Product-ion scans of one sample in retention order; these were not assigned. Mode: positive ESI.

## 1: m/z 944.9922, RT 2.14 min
(176.987,78)
(261.887,78)
(586.687,78)
(599.672,100)
(606.003,64)
(650.060,74)
(692.488,63)
(715.910,63)
(943.190,79)
(944.988,94)

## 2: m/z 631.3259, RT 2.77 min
(244.129,51)
(283.168,40)
(361.208,47)
(380.227,51)
(409.727,39)
(477.289,41)
(526.301,85)
(537.256,46)
(623.354,100)
(624.349,38)

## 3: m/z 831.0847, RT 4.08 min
(116.071,26)
(133.983,17)
(138.061,18)
(187.139,14)
(286.177,100)
(287.180,35)
(377.097,14)
(535.290,17)
(568.334,15)
(600.310,15)

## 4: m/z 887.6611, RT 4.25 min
(199.099,14)
(229.119,14)
(229.155,100)
(244.125,21)
(355.163,25)
(358.207,14)
(566.288,13)
(583.310,25)
(584.309,19)
(731.282,14)

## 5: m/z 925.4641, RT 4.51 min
(114.059,5)
(124.988,5)
(204.092,5)
(217.136,8)
(275.124,5)
(347.203,5)
(431.234,5)
(681.376,6)
(922.014,100)
(923.015,56)

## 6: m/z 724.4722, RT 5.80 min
(104.097,9)
(200.138,9)
(259.169,10)
(296.895,10)
(310.273,11)
(325.226,10)
(437.193,100)
(438.196,46)
(439.203,21)
(507.101,9)

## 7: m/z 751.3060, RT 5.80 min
(120.084,13)
(136.079,14)
(155.083,13)
(265.120,14)
(300.106,14)
(335.178,14)
(336.154,13)
(337.105,30)
(437.193,100)
(438.191,38)

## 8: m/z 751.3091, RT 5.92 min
(71.063,7)
(91.065,7)
(110.074,7)
(337.112,11)
(374.654,8)
(387.033,7)
(437.192,100)
(438.198,27)
(439.197,14)
(538.386,7)

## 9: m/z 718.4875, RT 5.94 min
(167.037,4)
(175.067,5)
(225.275,5)
(303.265,4)
(304.284,100)
(304.331,7)
(305.287,21)
(314.120,5)
(322.957,4)
(437.188,12)

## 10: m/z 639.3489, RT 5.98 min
(132.933,9)
(283.840,9)
(291.884,9)
(327.172,9)
(386.063,9)
(409.169,12)
(436.949,9)
(437.190,100)
(438.191,33)
(439.201,12)

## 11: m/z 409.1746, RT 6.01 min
(110.065,8)
(184.978,8)
(213.092,8)
(254.819,7)
(268.025,8)
(330.951,7)
(333.132,8)
(344.260,12)
(349.139,7)
(409.175,100)

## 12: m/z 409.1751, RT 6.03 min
(86.104,7)
(195.030,6)
(198.903,5)
(229.905,5)
(242.943,6)
(244.085,6)
(281.004,7)
(333.139,6)
(351.121,6)
(409.173,100)

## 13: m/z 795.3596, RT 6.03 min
(83.089,15)
(102.056,11)
(175.065,11)
(221.138,11)
(345.183,11)
(345.220,10)
(409.171,100)
(410.181,18)
(437.191,28)
(438.197,13)

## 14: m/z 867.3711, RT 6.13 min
(119.085,2)
(265.185,1)
(415.211,2)
(432.231,2)
(437.190,2)
(453.167,100)
(453.265,2)
(454.172,26)
(455.168,12)
(456.167,5)

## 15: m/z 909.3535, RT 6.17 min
(185.016,6)
(437.194,100)
(437.256,10)
(438.196,24)
(491.142,10)
(495.149,27)
(496.144,7)
(497.153,11)
(498.149,7)
(499.162,6)

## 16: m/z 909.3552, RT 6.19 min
(379.119,4)
(437.192,100)
(438.197,25)
(439.195,6)
(491.141,5)
(495.150,19)
(496.152,8)
(497.147,6)
(497.228,4)
(499.167,6)

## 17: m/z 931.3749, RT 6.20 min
(84.057,7)
(302.141,7)
(437.191,15)
(438.193,9)
(497.203,6)
(516.202,6)
(517.173,100)
(518.173,31)
(519.177,8)
(521.156,6)

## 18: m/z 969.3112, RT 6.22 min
(136.001,6)
(437.192,100)
(438.196,22)
(438.250,8)
(439.195,8)
(505.103,7)
(553.109,7)
(557.236,10)
(571.153,6)
(836.844,6)

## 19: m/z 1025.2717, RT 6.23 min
(436.958,18)
(437.193,100)
(437.258,28)
(438.197,31)
(453.175,21)
(571.075,21)
(573.116,23)
(578.669,20)
(601.251,20)
(727.434,21)

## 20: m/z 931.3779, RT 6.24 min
(136.077,15)
(140.065,12)
(177.996,12)
(415.216,15)
(437.192,68)
(438.198,21)
(459.170,15)
(496.192,16)
(517.172,100)
(518.171,21)

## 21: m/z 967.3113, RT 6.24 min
(140.065,17)
(157.132,15)
(215.108,16)
(310.077,15)
(437.192,100)
(438.195,39)
(439.193,17)
(470.070,15)
(549.085,14)
(550.221,17)

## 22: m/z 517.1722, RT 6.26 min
(82.946,8)
(86.098,8)
(103.121,8)
(119.085,13)
(126.122,8)
(162.057,8)
(184.081,8)
(199.043,8)
(207.099,8)
(517.171,100)

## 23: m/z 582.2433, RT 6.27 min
(166.100,17)
(176.892,13)
(263.081,15)
(270.121,16)
(303.192,13)
(331.128,14)
(339.160,15)
(437.193,100)
(438.196,61)
(522.958,14)

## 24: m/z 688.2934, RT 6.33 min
(184.119,4)
(270.125,4)
(272.292,19)
(275.087,4)
(279.148,4)
(428.736,4)
(437.192,100)
(437.276,4)
(438.195,31)
(439.196,15)

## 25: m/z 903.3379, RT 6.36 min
(293.071,16)
(437.184,29)
(453.163,23)
(471.175,39)
(489.133,100)
(490.134,21)
(491.133,41)
(492.134,19)
(507.142,33)
(509.147,18)

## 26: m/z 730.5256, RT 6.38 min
(135.009,7)
(205.118,8)
(313.183,7)
(315.005,10)
(316.321,100)
(316.375,10)
(317.324,18)
(437.196,11)
(438.193,7)
(541.342,7)

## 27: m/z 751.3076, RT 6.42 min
(337.064,4)
(337.105,79)
(338.107,10)
(339.108,5)
(339.248,8)
(415.209,4)
(437.192,100)
(437.257,5)
(438.196,38)
(439.200,5)

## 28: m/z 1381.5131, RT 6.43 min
(437.193,100)
(438.189,37)
(439.199,17)
(494.869,11)
(549.092,11)
(553.109,14)
(555.114,14)
(557.137,13)
(851.411,16)
(852.399,16)

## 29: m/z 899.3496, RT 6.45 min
(119.084,11)
(120.090,6)
(416.212,6)
(437.193,100)
(438.196,18)
(439.196,6)
(463.160,5)
(464.162,6)
(485.143,10)
(489.130,8)

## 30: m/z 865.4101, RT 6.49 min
(119.087,10)
(437.191,23)
(438.194,10)
(451.210,100)
(452.214,34)
(452.273,8)
(453.165,34)
(453.218,11)
(454.169,8)
(455.169,8)

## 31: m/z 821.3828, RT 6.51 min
(91.059,10)
(135.000,10)
(242.012,11)
(284.128,10)
(332.980,10)
(407.184,100)
(407.234,11)
(408.186,47)
(437.194,24)
(438.194,11)

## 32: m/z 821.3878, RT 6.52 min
(174.920,12)
(197.127,12)
(301.212,11)
(317.317,14)
(405.204,16)
(407.182,100)
(408.183,23)
(437.198,33)
(438.184,18)
(439.189,13)

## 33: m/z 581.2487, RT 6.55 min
(151.011,15)
(165.105,15)
(167.052,14)
(168.041,13)
(188.016,13)
(261.099,14)
(287.796,16)
(303.121,25)
(437.192,100)
(438.194,51)

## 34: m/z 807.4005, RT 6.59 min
(118.997,11)
(215.134,10)
(391.194,15)
(392.191,11)
(393.196,22)
(437.192,100)
(438.196,55)
(483.245,11)
(510.253,12)
(766.274,10)

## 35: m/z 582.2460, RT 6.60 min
(133.087,12)
(215.995,11)
(275.094,11)
(303.121,11)
(352.113,10)
(400.933,13)
(437.193,100)
(438.196,27)
(478.208,12)
(484.025,11)

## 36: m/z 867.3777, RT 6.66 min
(276.180,9)
(437.192,26)
(438.202,28)
(451.208,26)
(452.213,11)
(453.165,100)
(453.241,10)
(454.170,20)
(455.172,28)
(605.543,13)

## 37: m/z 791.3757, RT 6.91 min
(184.073,19)
(216.065,7)
(391.182,8)
(407.183,100)
(407.245,7)
(408.185,43)
(422.193,8)
(605.549,14)
(606.560,10)
(607.560,6)

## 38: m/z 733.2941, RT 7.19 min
(135.001,16)
(177.032,13)
(226.940,14)
(337.105,13)
(337.146,14)
(383.342,16)
(419.181,100)
(420.188,59)
(452.037,12)
(619.298,15)

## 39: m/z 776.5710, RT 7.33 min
(89.061,11)
(113.060,14)
(133.088,12)
(135.000,12)
(177.114,13)
(184.074,100)
(215.184,10)
(301.143,19)
(591.360,15)
(773.480,10)

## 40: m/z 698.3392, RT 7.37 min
(135.003,11)
(301.139,19)
(302.148,7)
(373.228,7)
(419.184,100)
(419.249,7)
(420.184,24)
(421.197,14)
(426.689,7)
(444.990,7)

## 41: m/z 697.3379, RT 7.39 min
(134.027,14)
(148.036,12)
(278.182,12)
(301.142,98)
(302.142,11)
(303.234,11)
(380.262,14)
(419.183,100)
(420.187,38)
(494.936,11)

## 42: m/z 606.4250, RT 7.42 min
(103.038,12)
(147.000,13)
(194.038,15)
(207.076,11)
(209.961,11)
(255.111,11)
(302.144,11)
(341.287,12)
(587.208,12)
(606.424,100)

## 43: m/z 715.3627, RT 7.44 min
(146.076,16)
(245.043,18)
(319.167,100)
(319.215,15)
(320.174,37)
(333.208,15)
(419.185,71)
(420.186,15)
(421.189,15)
(426.919,15)

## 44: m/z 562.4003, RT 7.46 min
(135.007,43)
(176.063,49)
(200.808,52)
(218.083,43)
(245.036,55)
(416.254,50)
(419.184,57)
(501.147,41)
(526.072,46)
(562.401,100)

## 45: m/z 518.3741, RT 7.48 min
(134.093,12)
(151.074,11)
(161.920,10)
(200.104,14)
(205.167,13)
(330.218,12)
(344.242,10)
(431.276,11)
(504.414,10)
(518.372,100)

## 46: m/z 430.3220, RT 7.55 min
(135.078,11)
(160.036,12)
(174.151,11)
(180.076,11)
(199.107,11)
(202.986,13)
(350.351,14)
(371.164,12)
(413.885,13)
(430.323,100)

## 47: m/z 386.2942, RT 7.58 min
(107.083,40)
(119.084,100)
(120.088,48)
(140.063,51)
(164.947,53)
(165.159,41)
(199.846,49)
(212.993,48)
(324.325,43)
(331.168,45)

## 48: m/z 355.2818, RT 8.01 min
(107.060,9)
(107.089,15)
(133.101,9)
(195.150,13)
(213.115,9)
(249.014,14)
(254.090,11)
(271.103,10)
(298.977,14)
(355.282,100)

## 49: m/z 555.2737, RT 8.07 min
(81.072,13)
(90.972,14)
(142.948,12)
(161.036,13)
(175.025,13)
(180.143,16)
(462.751,14)
(463.234,15)
(472.224,12)
(555.269,100)

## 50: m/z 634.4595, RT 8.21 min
(128.955,18)
(132.986,13)
(199.107,17)
(256.816,14)
(314.000,14)
(315.156,15)
(342.029,16)
(479.483,15)
(530.371,14)
(634.455,100)

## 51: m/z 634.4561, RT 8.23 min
(135.007,16)
(211.017,14)
(228.040,15)
(254.816,15)
(295.099,16)
(346.111,16)
(422.078,15)
(432.184,14)
(625.382,15)
(634.458,100)

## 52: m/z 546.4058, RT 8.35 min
(175.030,23)
(176.063,23)
(184.980,25)
(236.162,23)
(265.204,26)
(272.945,23)
(292.971,24)
(336.182,25)
(371.252,23)
(546.403,100)

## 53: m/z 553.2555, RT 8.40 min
(97.031,12)
(127.115,12)
(158.023,13)
(162.047,12)
(176.079,13)
(216.934,16)
(268.982,14)
(419.174,24)
(531.677,13)
(553.258,100)

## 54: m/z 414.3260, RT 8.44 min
(87.099,19)
(176.066,17)
(184.889,19)
(208.931,16)
(217.104,19)
(238.018,19)
(299.129,18)
(306.253,18)
(344.161,17)
(414.329,100)

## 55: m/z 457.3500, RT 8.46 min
(109.106,11)
(118.088,13)
(135.008,12)
(152.991,10)
(185.985,12)
(233.029,10)
(262.031,11)
(263.036,10)
(377.064,11)
(457.350,100)

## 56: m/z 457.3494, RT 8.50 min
(132.991,10)
(135.007,8)
(218.153,7)
(283.050,8)
(291.090,7)
(335.990,10)
(386.403,7)
(397.192,6)
(433.102,8)
(457.351,100)

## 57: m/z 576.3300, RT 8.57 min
(104.058,11)
(115.057,10)
(119.087,100)
(133.065,14)
(134.070,15)
(136.094,10)
(157.100,10)
(235.146,11)
(263.128,12)
(397.201,11)

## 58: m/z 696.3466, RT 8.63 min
(393.081,18)
(525.179,27)
(553.256,44)
(554.259,33)
(581.241,100)
(582.247,39)
(637.303,84)
(638.306,57)
(659.285,50)
(660.298,26)

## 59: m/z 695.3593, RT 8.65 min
(165.113,18)
(393.093,17)
(525.178,29)
(526.179,16)
(553.252,75)
(554.272,20)
(581.246,68)
(582.248,38)
(637.304,100)
(692.303,21)

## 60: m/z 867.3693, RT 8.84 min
(148.009,11)
(150.981,11)
(184.069,17)
(337.106,100)
(338.110,32)
(553.256,32)
(554.257,16)
(796.621,13)
(797.638,14)
(864.675,12)

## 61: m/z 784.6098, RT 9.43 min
(86.094,16)
(164.006,15)
(184.074,100)
(184.108,15)
(226.952,15)
(244.943,16)
(266.263,17)
(308.298,29)
(339.306,20)
(463.940,17)

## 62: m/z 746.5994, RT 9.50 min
(95.090,21)
(169.197,18)
(184.072,100)
(184.096,22)
(185.076,32)
(421.894,18)
(429.292,16)
(448.797,16)
(473.719,17)
(533.797,18)

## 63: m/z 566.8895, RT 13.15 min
(46.074,16)
(90.978,26)
(132.982,17)
(158.964,100)
(162.997,24)
(178.907,15)
(218.918,14)
(226.952,72)
(282.275,18)
(404.748,16)

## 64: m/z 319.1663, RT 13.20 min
(162.105,8)
(211.103,10)
(212.106,16)
(213.114,17)
(214.112,9)
(237.117,20)
(261.111,11)
(278.138,13)
(305.168,9)
(319.166,100)

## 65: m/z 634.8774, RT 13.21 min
(56.891,12)
(84.110,13)
(158.963,19)
(216.925,12)
(226.951,100)
(284.812,14)
(320.849,13)
(324.001,12)
(379.808,12)
(579.224,11)

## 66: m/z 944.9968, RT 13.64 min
(109.969,39)
(129.104,43)
(144.067,39)
(151.001,39)
(243.144,37)
(256.128,40)
(314.193,41)
(349.161,37)
(582.279,40)
(944.998,100)

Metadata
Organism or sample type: Homo sapiens
MS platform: maXis
Sample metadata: material: mouth rinse; method: C18 reversed-phase, positive ESI, maXis qTOF
Title: Cross Sectional CF Sputum Samples
Repository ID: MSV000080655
